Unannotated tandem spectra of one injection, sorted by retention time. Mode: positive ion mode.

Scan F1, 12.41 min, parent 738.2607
strong (>30%): 738.2593
weak (<5%): 123.0379 158.9643 181.0838 197.0758 255.1186 447.2394 532.9976 735.0873 735.5217

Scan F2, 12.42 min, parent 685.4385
strong (>30%): 685.4329
medium (5-30%): 90.9751 123.0402 226.9527 329.1541 683.4285 683.6251
weak (<5%): 158.9634 337.1554 683.3484

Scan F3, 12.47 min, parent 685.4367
strong (>30%): 685.4366
medium (5-30%): 123.0422 197.0790 209.0821 226.9555 237.1044 267.1206 683.4407
weak (<5%): 223.0924 682.3384

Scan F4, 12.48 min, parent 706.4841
strong (>30%): 706.4844
medium (5-30%): 123.0400
weak (<5%): 183.0634 241.0363 265.1065 703.2220 703.4608

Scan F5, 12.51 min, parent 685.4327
strong (>30%): 685.4355
medium (5-30%): 123.0412 158.9631 179.0675 226.9521 243.9389 683.4188
weak (<5%): 683.6286

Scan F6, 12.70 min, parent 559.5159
strong (>30%): 559.5186
medium (5-30%): 123.0428 137.0558 181.0809 237.1063 295.1523 557.4216
weak (<5%): 255.1213 329.1467 557.4991

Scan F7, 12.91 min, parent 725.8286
strong (>30%): 685.4358 725.8275
medium (5-30%): 158.9636 197.0786 209.0749 216.9205 226.9527 686.4354 687.4407 724.0042

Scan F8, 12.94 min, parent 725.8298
strong (>30%): 685.4337 725.8284
medium (5-30%): 123.0420 158.9655 209.0759 233.1732 327.1575 686.4381 723.4934 723.7435

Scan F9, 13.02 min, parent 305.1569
strong (>30%): 305.1555
medium (5-30%): 303.1403
weak (<5%): 249.1086

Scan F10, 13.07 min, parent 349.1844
strong (>30%): 349.1832
medium (5-30%): 213.0095 291.1518 347.1686
weak (<5%): 90.9781

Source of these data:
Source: Homo sapiens
Instrument: maXis
Preparation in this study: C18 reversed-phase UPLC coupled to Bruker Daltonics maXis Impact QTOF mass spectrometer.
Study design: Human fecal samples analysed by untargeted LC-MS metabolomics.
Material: feces
Method: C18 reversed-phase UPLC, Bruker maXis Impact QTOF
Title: ONR - Human- QTOF
Tags: human, fecal
